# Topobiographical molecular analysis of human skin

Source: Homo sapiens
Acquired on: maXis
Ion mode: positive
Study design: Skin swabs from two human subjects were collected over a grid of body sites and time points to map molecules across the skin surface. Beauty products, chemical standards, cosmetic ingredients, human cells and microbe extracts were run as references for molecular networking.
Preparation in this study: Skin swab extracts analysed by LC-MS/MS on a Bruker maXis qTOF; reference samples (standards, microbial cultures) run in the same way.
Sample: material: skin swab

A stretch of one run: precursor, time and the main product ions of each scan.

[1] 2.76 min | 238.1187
{"data": [[103.054,9],[120.081,100],[121.083,11],[166.086,17],[167.091,4],[189.090,5],[192.102,49],[193.105,7],[219.101,10]]}

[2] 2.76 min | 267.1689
{"data": [[91.054,16],[95.050,23],[106.075,20],[108.995,17],[110.069,18],[111.045,17],[120.082,21],[123.082,17],[129.049,17],[141.117,16],[145.103,18],[150.069,17],[157.099,16],[189.126,16],[193.015,16],[193.081,17],[193.172,18],[209.116,17],[220.168,19],[231.062,17],[234.070,18],[238.029,17],[249.102,17],[249.129,20],[253.814,19],[255.013,17],[265.106,82],[265.142,100]]}

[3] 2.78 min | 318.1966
{"data": [[95.049,5],[115.053,17],[117.056,18],[129.070,6],[130.066,22],[132.080,19],[133.083,9],[143.073,11],[144.027,6],[144.083,22],[149.058,17],[150.065,10],[159.092,78],[160.080,7],[170.060,15],[172.077,5],[181.078,7],[183.097,8],[224.082,6],[226.075,5],[228.113,5],[247.121,7],[258.083,5],[259.141,8],[265.144,18],[284.153,10],[301.154,100],[302.156,19]]}

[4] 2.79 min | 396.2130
{"data": [[104.052,7],[110.095,12],[120.080,19],[129.099,6],[158.099,14],[166.086,10],[188.094,4],[201.125,11],[203.121,100],[204.126,11],[229.122,4],[231.117,53],[232.119,13],[233.113,9],[260.138,5],[265.157,15],[277.075,4],[318.162,4],[394.213,6]]}

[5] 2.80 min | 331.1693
{"data": [[105.033,39],[122.035,13],[128.061,15],[137.060,20],[149.059,100],[151.074,32],[152.079,12],[163.075,12],[165.069,18],[168.060,15],[189.091,34],[190.099,18],[195.081,14],[198.063,14],[203.086,14],[210.067,17],[223.077,16],[224.080,13],[225.087,21],[227.106,21],[253.121,16],[255.101,27],[272.102,14],[279.149,13],[281.113,12],[285.109,34],[287.125,68],[313.143,26]]}

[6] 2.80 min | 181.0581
{"data": [[95.012,17],[95.048,17],[95.129,16],[96.062,23],[97.064,39],[97.967,18],[108.021,56],[109.028,21],[109.066,17],[110.033,33],[111.047,17],[117.065,18],[123.008,17],[123.082,17],[125.059,32],[136.128,20],[137.093,16],[141.053,16],[141.956,18],[150.087,17],[151.067,16],[153.054,100],[154.059,37],[161.099,18],[163.094,22],[171.065,76],[172.068,37],[173.077,20]]}

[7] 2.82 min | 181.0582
{"data": [[95.014,21],[95.085,29],[97.064,25],[97.967,48],[107.047,29],[110.038,27],[112.022,22],[113.057,29],[113.962,24],[123.009,92],[124.081,21],[125.059,25],[127.078,27],[135.084,20],[136.044,20],[137.024,23],[137.102,25],[139.034,24],[141.961,19],[147.079,22],[153.053,100],[154.056,23],[157.044,21],[160.059,32],[165.800,23],[171.066,27],[179.075,20]]}

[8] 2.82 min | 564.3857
{"data": [[75.954,8],[117.091,8],[133.084,16],[151.036,8],[175.096,9],[177.112,14],[178.119,9],[198.002,8],[207.108,9],[221.136,15],[223.149,14],[243.161,9],[273.039,8],[304.137,8],[309.192,19],[312.133,8],[337.108,24],[353.219,10],[365.131,14],[371.234,9],[397.176,8],[397.247,11],[503.310,9],[547.333,100],[548.331,34],[549.339,14],[552.619,8],[561.306,10]]}

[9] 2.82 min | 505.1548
{"data": [[96.046,35],[103.056,39],[114.102,35],[138.032,37],[144.097,35],[173.101,39],[181.048,40],[203.104,55],[209.153,100],[210.104,37],[210.156,50],[211.132,40],[231.098,71],[243.161,37],[265.135,63],[283.146,39],[293.105,39],[297.204,39],[325.102,45],[326.753,47],[374.190,39],[391.714,40],[424.092,39],[432.108,37],[465.761,37],[493.740,45],[494.722,39],[503.111,52]]}

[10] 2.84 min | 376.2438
{"data": [[104.050,10],[105.078,9],[120.081,11],[130.165,10],[169.134,26],[185.166,26],[213.157,54],[217.136,100],[218.139,29],[237.067,11],[240.080,10],[241.048,9],[243.130,15],[245.094,9],[245.131,45],[246.137,16],[246.184,10],[263.141,33],[265.156,24],[279.171,9],[287.110,11],[315.836,10],[321.200,10],[328.221,11],[346.180,11],[348.206,10],[356.072,9],[374.721,10]]}

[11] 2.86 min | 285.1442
{"data": [[109.103,94],[111.119,49],[123.120,45],[138.002,45],[140.105,43],[152.064,41],[153.095,49],[162.100,43],[165.081,49],[169.081,43],[173.109,47],[181.161,71],[198.011,41],[221.107,53],[223.214,55],[226.234,57],[227.075,47],[233.101,43],[245.063,53],[248.157,43],[249.109,43],[251.119,73],[265.074,51],[265.134,61],[267.171,51],[280.162,45],[283.113,100],[283.153,84]]}

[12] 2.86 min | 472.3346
{"data": [[98.028,18],[109.041,10],[109.066,9],[139.055,10],[141.102,16],[149.077,9],[164.066,10],[166.087,13],[172.113,10],[173.009,9],[176.104,10],[184.117,10],[199.182,14],[200.181,15],[201.114,10],[227.175,16],[228.135,14],[229.115,21],[246.144,100],[267.150,10],[288.144,14],[329.660,10],[341.216,45],[342.201,11],[363.961,11],[373.210,10],[453.341,12],[470.294,10]]}
